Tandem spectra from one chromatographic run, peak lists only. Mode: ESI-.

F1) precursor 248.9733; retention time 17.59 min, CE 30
high [50-100%]	248.9734
low [0-15%]	112.9844 / 154.9728

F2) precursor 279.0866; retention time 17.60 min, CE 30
high [50-100%]	128.0091 / 215.1150 / 243.1097
mid [15-50%]	115.0503 / 165.0777 / 187.1197
low [0-15%]	61.9871 / 130.9677 / 146.8690 / 163.1356

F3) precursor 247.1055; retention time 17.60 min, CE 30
high [50-100%]	113.0346 / 201.0991 / 223.9612
mid [15-50%]	59.0490 / 87.0552
low [0-15%]	57.0332 / 74.9058 / 103.0390 / 110.0085 / 112.9844 / 131.0342 / 134.9580 / 154.9899 / 178.9479 / 224.7836 / 225.1145

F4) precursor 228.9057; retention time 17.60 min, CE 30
high [50-100%]	112.9845
mid [15-50%]	68.9945
low [0-15%]	87.0552 / 113.0345 / 115.0502 / 196.9156 / 228.9057

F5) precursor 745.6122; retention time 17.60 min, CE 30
high [50-100%]	56.9015 / 106.0788 / 113.0940 / 321.8469 / 325.9389 / 372.2736 / 493.6910 / 508.0934

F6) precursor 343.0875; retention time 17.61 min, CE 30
high [50-100%]	112.9845
mid [15-50%]	68.9945
low [0-15%]	53.8971 / 87.9289 / 117.8623 / 180.9084 / 203.1834 / 273.0910

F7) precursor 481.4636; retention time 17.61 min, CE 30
high [50-100%]	59.0126 / 481.4633
low [0-15%]	77.9202 / 109.9230 / 112.9846 / 143.9727 / 218.8720 / 218.9265 / 235.8343 / 257.0233 / 293.3553 / 312.9196 / 315.3798 / 354.7159 / 357.3245 / 435.4556 / 451.4516 / 457.7291

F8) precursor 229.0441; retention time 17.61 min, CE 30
high [50-100%]	112.9845
mid [15-50%]	68.9945
low [0-15%]	87.0552 / 113.0345 / 115.0502 / 196.9155

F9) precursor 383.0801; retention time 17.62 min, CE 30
high [50-100%]	112.9845
mid [15-50%]	222.2069
low [0-15%]	68.9946 / 116.9277 / 125.0019 / 147.9375 / 172.1758 / 185.7864 / 220.7658 / 222.2209 / 308.0946

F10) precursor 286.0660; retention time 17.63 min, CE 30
high [50-100%]	112.9845
mid [15-50%]	68.9945
low [0-15%]	106.9853 / 177.8372 / 183.9127 / 217.9795

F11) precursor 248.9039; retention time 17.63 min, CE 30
high [50-100%]	112.9845 / 154.9728

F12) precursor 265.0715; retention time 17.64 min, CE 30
high [50-100%]	112.9845
mid [15-50%]	131.1635 / 170.9461 / 223.9675 / 223.9815 / 229.0937
low [0-15%]	97.8695 / 242.2964

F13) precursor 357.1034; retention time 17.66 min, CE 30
high [50-100%]	112.9844
mid [15-50%]	68.9945

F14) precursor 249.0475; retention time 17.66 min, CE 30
high [50-100%]	112.9845 / 154.9730 / 249.0444

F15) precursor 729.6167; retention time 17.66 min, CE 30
high [50-100%]	221.2627
mid [15-50%]	52.0546 / 66.0376 / 115.8755 / 128.9192 / 220.0539 / 221.2496 / 299.9931 / 453.2176 / 525.4939 / 686.0834

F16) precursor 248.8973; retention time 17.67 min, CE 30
high [50-100%]	112.9845 / 154.9729

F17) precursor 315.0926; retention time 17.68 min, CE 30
high [50-100%]	112.9845
mid [15-50%]	68.9945
low [0-15%]	113.0346 / 201.0988 / 222.0099

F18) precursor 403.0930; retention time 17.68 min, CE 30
high [50-100%]	100.9324 / 115.9196 / 158.9747
low [0-15%]	60.9021 / 77.0889 / 102.1175 / 112.9844 / 197.9897 / 200.9138 / 201.8174 / 220.8449 / 220.8584 / 272.1344 / 360.2553

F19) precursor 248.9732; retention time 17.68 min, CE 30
high [50-100%]	248.9734
low [0-15%]	112.9844 / 154.9729

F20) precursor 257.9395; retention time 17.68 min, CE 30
high [50-100%]	257.9393
low [0-15%]	71.1037 / 112.9844 / 128.0090 / 145.9406 / 187.1196 / 224.1284

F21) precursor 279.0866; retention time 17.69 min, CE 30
high [50-100%]	128.0093 / 215.1149 / 243.1098
mid [15-50%]	118.9913
low [0-15%]	63.9512 / 99.9816 / 107.0190 / 120.1210 / 203.0366 / 228.8708

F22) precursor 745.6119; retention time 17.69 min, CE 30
high [50-100%]	65.9459 / 224.8390
mid [15-50%]	56.9886 / 98.0547 / 124.0006 / 163.8494 / 359.3605 / 391.2400 / 711.3237

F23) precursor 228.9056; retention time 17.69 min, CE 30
high [50-100%]	112.9845
mid [15-50%]	68.9945
low [0-15%]	87.0552 / 113.0345 / 115.0502 / 196.9155 / 228.9056

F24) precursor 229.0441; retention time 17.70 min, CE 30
high [50-100%]	112.9845
mid [15-50%]	68.9945
low [0-15%]	87.0552 / 113.0344 / 115.0502 / 196.9155

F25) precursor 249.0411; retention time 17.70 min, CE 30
high [50-100%]	112.9844 / 154.9729

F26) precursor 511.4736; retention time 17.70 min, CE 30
high [50-100%]	75.0075 / 511.4731
mid [15-50%]	72.9920 / 91.0208 / 112.9845 / 182.2243 / 207.7547
low [0-15%]	66.0172 / 74.9346 / 75.0042 / 85.0281 / 166.1319 / 273.0522 / 501.0984

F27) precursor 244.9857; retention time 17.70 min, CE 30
high [50-100%]	180.9889
low [0-15%]	112.9844 / 118.9231 / 221.0997

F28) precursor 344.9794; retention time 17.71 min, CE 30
high [50-100%]	280.9833
mid [15-50%]	112.9844
low [0-15%]	64.0603 / 69.9304 / 75.0081 / 78.9049 / 130.9912 / 137.8483 / 174.1735 / 210.1142 / 222.9977 / 261.0248 / 301.2855

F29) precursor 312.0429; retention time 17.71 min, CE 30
high [50-100%]	112.9846
mid [15-50%]	68.9945
low [0-15%]	67.0762 / 68.9965 / 84.1096 / 90.9494 / 120.0691 / 156.9212 / 161.8957

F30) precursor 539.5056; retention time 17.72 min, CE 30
high [50-100%]	75.0075 / 221.0316 / 539.5051
mid [15-50%]	72.9920 / 91.0208 / 112.9845 / 139.8706 / 198.1612 / 210.1809 / 221.0172 / 227.2221 / 245.8274 / 342.2690 / 412.4470
low [0-15%]	66.0264 / 167.8938 / 182.9112

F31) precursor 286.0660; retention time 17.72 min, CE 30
high [50-100%]	112.9845
mid [15-50%]	68.9944
low [0-15%]	85.0426 / 96.9707 / 106.9851 / 183.9129 / 195.9137 / 217.9794

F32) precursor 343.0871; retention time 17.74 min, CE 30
high [50-100%]	112.9844
mid [15-50%]	68.9945 / 222.2203
low [0-15%]	55.9024 / 60.0623 / 65.8988 / 66.0477 / 113.0346 / 144.0338 / 170.1982 / 172.1916 / 198.2345 / 224.1722 / 259.7651

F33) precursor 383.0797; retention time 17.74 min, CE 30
high [50-100%]	112.9845
mid [15-50%]	221.2827
low [0-15%]	59.9273 / 68.9945 / 116.9275 / 225.9967 / 310.3863 / 343.1977 / 378.9116

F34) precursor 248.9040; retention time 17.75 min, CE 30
high [50-100%]	112.9845 / 154.9729

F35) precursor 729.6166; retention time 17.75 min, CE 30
high [50-100%]	65.9072 / 65.9615 / 107.8452 / 132.0976 / 223.2169 / 279.3107 / 369.3785 / 384.4153 / 385.9330 / 387.1915

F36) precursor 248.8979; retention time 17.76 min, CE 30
high [50-100%]	112.9845 / 154.9730

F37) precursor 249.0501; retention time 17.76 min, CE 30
high [50-100%]	112.9844 / 154.9729

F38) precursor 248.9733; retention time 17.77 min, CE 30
high [50-100%]	248.9734
low [0-15%]	112.9845 / 154.9728

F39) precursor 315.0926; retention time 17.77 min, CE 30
high [50-100%]	112.9845
mid [15-50%]	68.9945
low [0-15%]	113.0345 / 154.9728 / 201.0990 / 222.0063 / 222.0195

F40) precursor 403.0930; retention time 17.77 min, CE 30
high [50-100%]	100.9325 / 115.9197 / 158.9747
low [0-15%]	51.9688 / 65.8912 / 65.9174 / 76.0070 / 112.9845 / 133.0224 / 140.9379 / 146.1050 / 154.9321 / 184.0615 / 223.0663 / 265.7010

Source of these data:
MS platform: Thermo Q Exactive HF-X Orbitrap
Preparation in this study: Plasma fractionated by FPLC (Superose 6); lipids extracted with MTBE/methanol/water with SPLASH internal standard; reversed-phase C30 LC-MS, Q Exactive HF-X, polarity switching, 200-1400 m/z.
Study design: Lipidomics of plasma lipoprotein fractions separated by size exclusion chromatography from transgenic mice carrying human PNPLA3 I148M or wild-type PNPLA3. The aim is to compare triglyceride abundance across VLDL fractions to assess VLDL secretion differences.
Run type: pooled QC
Method: reversed phase C30, polarity switching
This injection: sample source: Plasma VLDL Fraction; material: Blood (plasma)
Dataset: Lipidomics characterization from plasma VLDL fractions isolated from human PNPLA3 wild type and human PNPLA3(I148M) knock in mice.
